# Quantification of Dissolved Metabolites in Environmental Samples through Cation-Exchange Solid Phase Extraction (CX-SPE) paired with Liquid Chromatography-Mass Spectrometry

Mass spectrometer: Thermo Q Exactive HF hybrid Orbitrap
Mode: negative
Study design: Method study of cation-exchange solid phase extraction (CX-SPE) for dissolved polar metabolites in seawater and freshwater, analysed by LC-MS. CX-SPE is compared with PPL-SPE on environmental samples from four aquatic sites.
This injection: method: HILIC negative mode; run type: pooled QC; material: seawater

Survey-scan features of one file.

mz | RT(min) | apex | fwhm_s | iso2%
94.963 | 4.34 | 3.9e4 | 7 | -
61.003 | 4.35 | 5.2e4 | 14 | -
94.997 | 4.35 | 5.1e4 | 42 | -
130.050 | 4.39 | 1.8e5 | 47 | -
328.156 | 4.39 | 4.8e4 | 42 | -
208.935 | 4.40 | 2.3e5 | 101 | -
155.943 | 4.40 | 7.9e4 | 13 | -
212.017 | 4.40 | 4.8e4 | 8 | -
227.566 | 4.40 | 4.1e4 | 31 | -
167.053 | 4.42 | 1.4e5 | 19 | -
110.991 | 4.43 | 4.2e4 | 16 | -
93.018 | 4.45 | 4.1e4 | 9 | -
61.017 | 4.46 | 1.3e5 | 15 | -
139.998 | 4.46 | 7.9e4 | 16 | -
366.036 | 4.46 | 4.2e4 | 13 | -
210.078 | 4.48 | 8.8e4 | 21 | -
185.154 | 4.48 | 4.0e4 | 61 | -
110.035 | 4.50 | 3.2e5 | 37 | -
186.078 | 4.50 | 2.5e5 | 29 | -
122.035 | 4.50 | 2.3e5 | 6 | -
162.067 | 4.50 | 1.8e5 | 6 | -
108.056 | 4.50 | 1.8e5 | 36 | -
175.062 | 4.50 | 1.7e5 | 33 | -
149.046 | 4.50 | 1.7e5 | 4 | -
97.040 | 4.50 | 1.5e5 | 8 | -
134.072 | 4.50 | 1.4e5 | 5 | -
108.019 | 4.50 | 1.2e5 | 9 | -
89.013 | 4.50 | 1.1e5 | 20 | -
174.078 | 4.50 | 1.1e5 | 5 | -
125.035 | 4.50 | 1.1e5 | 22 | -
185.083 | 4.50 | 1.1e5 | 6 | -
161.046 | 4.50 | 1.0e5 | 6 | -
190.073 | 4.50 | 1.0e5 | 4 | -
160.051 | 4.50 | 8.7e4 | 20 | -
146.035 | 4.50 | 7.9e4 | 21 | -
191.094 | 4.50 | 7.4e4 | 5 | -
187.073 | 4.50 | 6.2e4 | 9 | -
211.074 | 4.50 | 5.1e4 | 35 | -
275.093 | 4.50 | 4.8e4 | 25 | -
215.093 | 4.50 | 4.1e4 | 60 | -
261.097 | 4.51 | 1.3e5 | 38 | -
166.957 | 4.51 | 6.2e4 | 32 | -
214.081 | 4.54 | 1.6e5 | 8 | -
205.007 | 4.54 | 7.5e4 | 26 | -
212.134 | 4.54 | 4.9e4 | 14 | -
230.105 | 4.57 | 4.7e4 | 12 | -
225.077 | 4.57 | 4.0e4 | 83 | -
173.957 | 4.61 | 1.2e5 | 100 | -
113.035 | 4.61 | 9.0e4 | 42 | -
254.104 | 4.61 | 3.9e4 | 36 | -
115.029 | 4.62 | 5.2e4 | 14 | -
205.073 | 4.62 | 4.3e4 | 11 | -
150.030 | 4.62 | 4.3e4 | 40 | -
122.035 | 4.64 | 2.3e5 | 7 | -
135.067 | 4.64 | 1.4e5 | 21 | -
229.993 | 4.64 | 4.9e4 | 35 | -
94.004 | 4.65 | 3.8e4 | 12 | -
135.031 | 4.67 | 1.7e5 | 23 | -
157.012 | 4.67 | 3.9e4 | 37 | -
122.035 | 4.68 | 2.1e5 | 4 | -
79.029 | 4.68 | 9.8e4 | 9 | -
76.987 | 4.68 | 9.6e4 | 4 | -
94.997 | 4.68 | 4.4e4 | 29 | -
147.031 | 4.68 | 3.8e4 | 19 | -
168.992 | 4.70 | 1.6e5 | 49 | -
232.925 | 4.70 | 1.3e5 | 101 | -
155.946 | 4.70 | 5.7e4 | 22 | -
94.963 | 4.70 | 4.8e4 | 43 | -
147.056 | 4.72 | 5.0e4 | 20 | -
170.082 | 4.72 | 4.2e4 | 41 | -
108.045 | 4.72 | 4.2e4 | 29 | -
165.019 | 4.73 | 4.5e4 | 81 | -
265.149 | 4.75 | 7.4e4 | 19 | -
162.030 | 4.75 | 5.2e4 | 15 | -
117.045 | 4.75 | 4.6e4 | 35 | -
260.130 | 4.75 | 4.4e4 | 33 | -
122.035 | 4.76 | 2.0e5 | 6 | -
123.067 | 4.76 | 1.9e5 | 11 | -
158.047 | 4.76 | 7.7e4 | 30 | -
95.060 | 4.76 | 6.0e4 | 30 | -
61.003 | 4.76 | 5.6e4 | 9 | -
179.057 | 4.76 | 4.9e4 | 24 | -
189.089 | 4.76 | 4.0e4 | 36 | -
212.132 | 4.78 | 5.8e4 | 27 | -
420.171 | 4.78 | 4.2e4 | 19 | -
116.959 | 4.78 | 4.0e4 | 22 | -
139.032 | 4.79 | 2.1e5 | 24 | -
286.913 | 4.79 | 9.8e4 | 85 | -
61.027 | 4.79 | 6.2e4 | 31 | -
265.896 | 4.79 | 4.1e4 | 10 | -
210.932 | 4.81 | 1.2e5 | 73 | -
302.067 | 4.81 | 6.6e4 | 11 | -
225.077 | 4.81 | 5.0e4 | 8 | -
129.030 | 4.83 | 4.1e4 | 50 | -
123.067 | 4.84 | 1.3e5 | 16 | -
167.053 | 4.84 | 9.6e4 | 12 | -
138.030 | 4.84 | 4.7e4 | 32 | -
198.954 | 4.84 | 3.9e4 | 23 | -
122.035 | 4.86 | 2.1e5 | 15 | -
140.046 | 4.86 | 4.8e4 | 13 | -
149.083 | 4.86 | 4.4e4 | 27 | -
87.044 | 4.87 | 3.3e5 | 4 | -
122.024 | 4.87 | 1.5e5 | 32 | -
226.010 | 4.87 | 4.2e4 | 23 | -
194.940 | 4.89 | 7.0e4 | 20 | -
94.040 | 4.89 | 6.2e4 | 16 | -
135.050 | 4.89 | 5.9e4 | 26 | -
201.510 | 4.89 | 5.2e4 | 12 | -
200.058 | 4.89 | 4.5e4 | 10 | -
76.003 | 4.89 | 4.3e4 | 7 | -
379.139 | 4.89 | 4.2e4 | 23 | -
116.024 | 4.90 | 1.2e5 | 17 | -
89.013 | 4.90 | 1.1e5 | 8 | -
119.061 | 4.90 | 1.0e5 | 12 | -
156.056 | 4.90 | 6.7e4 | 8 | -
187.074 | 4.90 | 4.8e4 | 12 | -
229.085 | 4.90 | 4.6e4 | 21 | -
199.062 | 4.90 | 4.3e4 | 27 | -
329.086 | 4.92 | 5.8e4 | 9 | -
61.017 | 4.94 | 1.5e5 | 26 | -
61.027 | 4.94 | 7.7e4 | 8 | -
228.034 | 4.94 | 4.2e4 | 11 | -
139.975 | 4.94 | 3.9e4 | 12 | -
66.009 | 4.95 | 2.5e5 | 37 | -
313.932 | 4.95 | 1.6e5 | 10 | -
120.019 | 4.95 | 5.7e4 | 32 | -
269.249 | 4.95 | 4.0e4 | 15 | -
196.065 | 4.97 | 5.6e4 | 10 | -
236.953 | 4.97 | 4.2e4 | 9 | -
134.072 | 4.98 | 1.5e5 | 6 | -
146.055 | 4.98 | 5.6e4 | 19 | -
148.970 | 5.00 | 6.2e4 | 8 | -
61.018 | 5.00 | 6.1e4 | 9 | -
76.987 | 5.01 | 5.7e4 | 17 | -
100.003 | 5.01 | 5.6e4 | 22 | -
61.002 | 5.03 | 1.5e5 | 4 | -
167.053 | 5.03 | 1.2e5 | 8 | -
312.173 | 5.04 | 3.8e4 | 29 | -
138.067 | 5.06 | 1.1e5 | 10 | -
164.071 | 5.06 | 8.8e4 | 34 | -
199.074 | 5.06 | 6.1e4 | 10 | -
190.002 | 5.07 | 2.1e5 | 33 | -
209.999 | 5.07 | 6.5e4 | 9 | -
221.875 | 5.09 | 9.6e4 | 21 | -
206.163 | 5.09 | 8.5e4 | 192 | -
101.980 | 5.12 | 7.4e4 | 15 | -
190.503 | 5.12 | 5.9e4 | 11 | -
197.043 | 5.14 | 3.1e5 | 11 | -
133.051 | 5.14 | 3.0e5 | 7 | -
102.027 | 5.14 | 8.2e4 | 13 | -
61.975 | 5.14 | 6.2e4 | 8 | -
227.202 | 5.15 | 2.3e5 | 287 | -
65.997 | 5.15 | 2.0e5 | 4 | -
66.009 | 5.15 | 1.5e5 | 6 | -
215.997 | 5.15 | 1.2e5 | 29 | -
227.561 | 5.15 | 7.5e4 | 6 | -
116.934 | 5.17 | 2.7e5 | 96 | -
62.022 | 5.17 | 1.0e5 | 10 | -
73.028 | 5.20 | 2.4e5 | 25 | -
143.035 | 5.20 | 8.7e4 | 9 | -
473.284 | 5.23 | 1.1e5 | 20 | -
318.738 | 5.23 | 9.7e4 | 8 | -
103.039 | 5.25 | 1.9e5 | 29 | -
62.023 | 5.25 | 1.4e5 | 9 | -
339.928 | 5.25 | 7.1e4 | 14 | -
178.081 | 5.26 | 1.0e5 | 18 | -
129.091 | 5.26 | 1.0e5 | 21 | -
196.025 | 5.26 | 7.4e4 | 9 | -
265.148 | 5.26 | 6.3e4 | 9 | -
62.012 | 5.28 | 2.8e5 | 14 | -
188.904 | 5.28 | 1.1e5 | 10 | -
186.906 | 5.29 | 2.6e5 | 17 | -
62.023 | 5.29 | 1.9e5 | 8 | -
93.008 | 5.31 | 1.6e5 | 11 | -
251.823 | 5.32 | 1.1e5 | 21 | -
187.062 | 5.34 | 1.0e5 | 8 | -
225.089 | 5.36 | 1.2e5 | 8 | -
184.007 | 5.36 | 1.1e5 | 20 | -
227.555 | 5.37 | 2.0e5 | 34 | -
122.035 | 5.37 | 1.8e5 | 8 | -
251.032 | 5.37 | 1.6e5 | 34 | -
123.067 | 5.37 | 9.1e4 | 5 | -
62.004 | 5.39 | 1.9e5 | 31 | -
316.740 | 5.39 | 1.7e5 | 16 | -
313.811 | 5.39 | 1.1e5 | 13 | -
159.067 | 5.40 | 3.3e5 | 10 | -
186.078 | 5.40 | 3.2e5 | 10 | -
147.067 | 5.40 | 2.3e5 | 9 | -
68.013 | 5.40 | 2.2e5 | 12 | -
172.062 | 5.40 | 2.2e5 | 6 | -
180.094 | 5.40 | 2.1e5 | 31 | -
198.078 | 5.40 | 1.9e5 | 14 | -
202.073 | 5.40 | 1.6e5 | 6 | -
177.078 | 5.40 | 1.5e5 | 8 | -
167.053 | 5.40 | 1.3e5 | 23 | -
61.973 | 5.40 | 1.1e5 | 8 | -
161.046 | 5.40 | 1.0e5 | 5 | -
216.089 | 5.40 | 1.0e5 | 8 | -
131.036 | 5.42 | 2.7e5 | 10 | -
162.078 | 5.42 | 1.6e5 | 7 | -
149.046 | 5.42 | 1.2e5 | 12 | -
188.904 | 5.43 | 1.2e5 | 8 | -
209.999 | 5.43 | 9.1e4 | 6 | -
325.185 | 5.45 | 2.1e5 | 176 | -
102.055 | 5.45 | 7.8e4 | 8 | -
90.009 | 5.46 | 3.1e5 | 5 | -
107.024 | 5.46 | 2.4e5 | 9 | -
99.019 | 5.46 | 2.1e5 | 6 | -
168.058 | 5.46 | 1.3e5 | 6 | -
61.968 | 5.48 | 2.3e5 | 6 | -
62.001 | 5.48 | 1.2e5 | 11 | -
605.214 | 5.48 | 1.0e5 | 8 | -
161.913 | 5.49 | 2.6e5 | 22 | -
479.104 | 5.49 | 1.2e5 | 19 | -
210.060 | 5.49 | 1.1e5 | 6 | -
61.951 | 5.51 | 2.7e5 | 25 | -
162.939 | 5.51 | 1.7e5 | 11 | -
62.013 | 5.52 | 3.2e5 | 10 | -
62.023 | 5.52 | 2.9e5 | 17 | -
61.115 | 5.52 | 2.0e5 | 18 | -
112.985 | 5.54 | 2.0e5 | 26 | -
112.998 | 5.54 | 1.7e5 | 31 | -
394.126 | 5.56 | 1.8e5 | 27 | -
101.980 | 5.56 | 1.7e5 | 25 | -
61.974 | 5.56 | 1.6e5 | 15 | -
61.951 | 5.57 | 3.0e5 | 9 | -
79.956 | 5.57 | 1.8e5 | 33 | -
62.032 | 5.59 | 3.2e5 | 13 | -
68.013 | 5.60 | 3.1e5 | 8 | -
175.062 | 5.60 | 2.7e5 | 11 | -
95.024 | 5.60 | 2.3e5 | 6 | -
275.073 | 5.60 | 1.7e5 | 22 | -
304.087 | 5.63 | 3.1e5 | 29 | -
62.000 | 5.63 | 2.7e5 | 10 | -
122.024 | 5.65 | 2.0e5 | 12 | -
249.971 | 5.65 | 1.7e5 | 62 | -
231.944 | 5.66 | 2.7e5 | 15 | -
325.185 | 5.66 | 2.3e5 | 100 | -
88.003 | 5.66 | 2.3e5 | 14 | -
339.905 | 5.66 | 1.6e5 | 31 | -
184.007 | 5.68 | 1.2e5 | 16 | -
215.997 | 5.69 | 2.7e5 | 6 | -
358.055 | 5.69 | 2.1e5 | 24 | -
164.071 | 5.72 | 3.1e5 | 7 | -
178.081 | 5.72 | 2.2e5 | 5 | -
135.097 | 5.72 | 2.1e5 | 5 | -
172.121 | 5.72 | 2.0e5 | 5 | -
164.065 | 5.72 | 1.2e5 | 6 | -
117.055 | 5.74 | 1.8e5 | 7 | -
251.032 | 5.74 | 1.3e5 | 6 | -
115.039 | 5.74 | 1.2e5 | 11 | -
228.034 | 5.74 | 7.8e4 | 6 | -
101.060 | 5.75 | 1.4e5 | 17 | -
194.004 | 5.75 | 6.1e4 | 20 | -
288.059 | 5.75 | 6.1e4 | 15 | -
258.045 | 5.75 | 5.5e4 | 10 | -
313.932 | 5.77 | 1.4e5 | 16 | -
154.087 | 5.77 | 1.1e5 | 69 | -
183.008 | 5.77 | 5.9e4 | 9 | -
111.055 | 5.79 | 3.2e5 | 9 | -
177.078 | 5.79 | 2.6e5 | 13 | -
138.067 | 5.79 | 2.6e5 | 19 | -
96.056 | 5.79 | 2.6e5 | 13 | -
175.062 | 5.79 | 2.5e5 | 13 | -
65.997 | 5.79 | 2.4e5 | 19 | -
108.019 | 5.79 | 2.3e5 | 7 | -
149.046 | 5.79 | 2.0e5 | 14 | -
123.067 | 5.79 | 2.0e5 | 10 | -
134.072 | 5.79 | 2.0e5 | 9 | -
67.029 | 5.79 | 1.8e5 | 8 | -
97.040 | 5.79 | 1.8e5 | 9 | -
162.078 | 5.79 | 1.6e5 | 22 | -
69.008 | 5.79 | 1.6e5 | 7 | -
121.040 | 5.79 | 1.6e5 | 14 | -
161.083 | 5.79 | 1.5e5 | 14 | -
210.079 | 5.79 | 1.4e5 | 7 | -
135.056 | 5.79 | 1.4e5 | 7 | -
89.014 | 5.79 | 1.4e5 | 9 | -
161.046 | 5.79 | 1.3e5 | 11 | -
202.073 | 5.79 | 1.3e5 | 15 | -
190.073 | 5.79 | 1.2e5 | 9 | -
225.090 | 5.79 | 1.2e5 | 8 | -
146.035 | 5.79 | 1.1e5 | 7 | -
148.062 | 5.79 | 1.1e5 | 10 | -
174.078 | 5.79 | 1.1e5 | 20 | -
79.029 | 5.79 | 9.9e4 | 8 | -
200.094 | 5.79 | 9.7e4 | 21 | -
203.094 | 5.79 | 8.2e4 | 8 | -
176.083 | 5.79 | 8.0e4 | 9 | -
187.074 | 5.79 | 8.0e4 | 8 | -
129.091 | 5.79 | 7.9e4 | 51 | -
188.094 | 5.79 | 6.6e4 | 8 | -
211.074 | 5.79 | 6.5e4 | 12 | -
189.089 | 5.79 | 6.2e4 | 7 | -
98.035 | 5.79 | 6.0e4 | 10 | -
139.051 | 5.79 | 5.8e4 | 58 | -
61.010 | 5.79 | 5.8e4 | 20 | -
117.045 | 5.79 | 5.7e4 | 7 | -
227.105 | 5.79 | 5.1e4 | 17 | -
150.030 | 5.79 | 4.9e4 | 7 | -
242.105 | 5.79 | 4.7e4 | 9 | -
199.007 | 5.79 | 4.6e4 | 16 | -
96.044 | 5.79 | 4.0e4 | 16 | -
132.020 | 5.79 | 4.0e4 | 13 | -
252.101 | 5.79 | 3.9e4 | 18 | -
172.062 | 5.80 | 2.1e5 | 13 | -
162.067 | 5.80 | 2.1e5 | 13 | -
173.083 | 5.80 | 1.8e5 | 19 | -
110.024 | 5.80 | 8.2e4 | 8 | -
173.046 | 5.82 | 1.4e5 | 8 | -
156.056 | 5.82 | 9.5e4 | 7 | -
158.047 | 5.82 | 7.9e4 | 7 | -
115.029 | 5.82 | 7.0e4 | 7 | -
230.105 | 5.82 | 6.3e4 | 10 | -
95.060 | 5.82 | 5.5e4 | 8 | -
223.074 | 5.82 | 4.8e4 | 5 | -
200.058 | 5.82 | 4.5e4 | 19 | -
260.130 | 5.82 | 4.2e4 | 64 | -
134.020 | 5.83 | 6.3e4 | 10 | -
198.954 | 5.83 | 5.5e4 | 18 | -
113.060 | 5.83 | 4.1e4 | 40 | -
93.008 | 5.85 | 2.0e5 | 23 | -
243.100 | 5.85 | 6.6e4 | 8 | -
100.003 | 5.85 | 4.4e4 | 83 | -
161.035 | 5.89 | 1.5e5 | 17 | -
312.173 | 5.91 | 4.7e4 | 14 | -
109.941 | 5.92 | 4.2e4 | 39 | -
110.024 | 5.94 | 8.9e4 | 58 | -
171.102 | 5.94 | 5.3e4 | 36 | -
115.076 | 5.96 | 1.5e5 | 215 | -
244.029 | 5.96 | 4.2e4 | 16 | -
421.170 | 5.96 | 3.9e4 | 20 | -
214.080 | 5.97 | 1.7e5 | 46 | -
61.011 | 5.97 | 4.3e4 | 23 | -
228.070 | 5.97 | 4.2e4 | 17 | -
261.114 | 5.97 | 4.0e4 | 7 | -
212.017 | 5.99 | 5.4e4 | 29 | -
95.024 | 6.00 | 2.6e5 | 18 | -
229.063 | 6.00 | 7.1e4 | 10 | -
221.984 | 6.00 | 6.9e4 | 13 | -
137.046 | 6.00 | 4.8e4 | 4 | -
159.067 | 6.02 | 2.9e5 | 5 | -
108.056 | 6.02 | 1.8e5 | 5 | -
122.071 | 6.02 | 5.5e4 | 9 | -
212.875 | 6.02 | 4.4e4 | 10 | -
111.008 | 6.05 | 3.9e4 | 40 | -
183.004 | 6.07 | 2.9e5 | 13 | -
139.059 | 6.07 | 1.5e5 | 25 | -
61.027 | 6.07 | 5.7e4 | 23 | -
221.155 | 6.07 | 5.7e4 | 20 | -
91.039 | 6.07 | 5.7e4 | 17 | -
94.997 | 6.07 | 5.0e4 | 52 | -
88.039 | 6.07 | 3.8e4 | 56 | -
202.991 | 6.08 | 8.7e4 | 30 | -
153.981 | 6.08 | 4.9e4 | 22 | -
148.113 | 6.08 | 4.6e4 | 45 | -
186.078 | 6.12 | 3.2e5 | 12 | -
150.067 | 6.12 | 3.0e5 | 9 | -
162.067 | 6.12 | 2.3e5 | 12 | -
173.083 | 6.12 | 2.2e5 | 12 | -
146.072 | 6.12 | 2.0e5 | 12 | -
198.078 | 6.12 | 2.0e5 | 12 | -
135.067 | 6.12 | 1.9e5 | 13 | -
134.072 | 6.12 | 1.8e5 | 5 | -
162.078 | 6.12 | 1.8e5 | 5 | -
149.046 | 6.12 | 1.8e5 | 7 | -
189.078 | 6.12 | 1.6e5 | 5 | -
116.025 | 6.12 | 1.5e5 | 6 | -
108.019 | 6.12 | 1.5e5 | 5 | -
119.061 | 6.12 | 1.2e5 | 11 | -
183.067 | 6.12 | 1.2e5 | 6 | -
160.062 | 6.12 | 1.1e5 | 4 | -
164.082 | 6.12 | 9.8e4 | 13 | -
107.037 | 6.12 | 9.1e4 | 5 | -
165.078 | 6.12 | 8.7e4 | 7 | -
155.035 | 6.12 | 6.8e4 | 5 | -
201.089 | 6.12 | 6.8e4 | 30 | -
140.046 | 6.12 | 5.8e4 | 11 | -
176.083 | 6.12 | 5.5e4 | 11 | -
134.059 | 6.12 | 5.3e4 | 30 | -
94.962 | 6.12 | 5.2e4 | 47 | -
228.205 | 6.12 | 4.4e4 | 37 | -
215.105 | 6.12 | 4.4e4 | 15 | -
79.956 | 6.13 | 2.3e5 | 26 | -
226.018 | 6.13 | 6.3e4 | 15 | -
122.035 | 6.15 | 1.1e5 | 7 | -
167.002 | 6.15 | 5.6e4 | 16 | -
254.104 | 6.15 | 4.1e4 | 20 | -
102.055 | 6.16 | 9.9e4 | 35 | -
191.009 | 6.19 | 1.3e5 | 26 | -
167.053 | 6.19 | 1.1e5 | 30 | -
94.997 | 6.19 | 4.2e4 | 11 | -
61.998 | 6.21 | 7.4e4 | 26 | -
95.975 | 6.21 | 6.9e4 | 51 | -
328.156 | 6.21 | 5.1e4 | 47 | -
137.024 | 6.21 | 4.8e4 | 22 | -
226.109 | 6.23 | 1.1e5 | 61 | -
337.332 | 6.23 | 7.3e4 | 43 | -
188.004 | 6.23 | 4.8e4 | 14 | -
241.218 | 6.23 | 4.4e4 | 39 | -
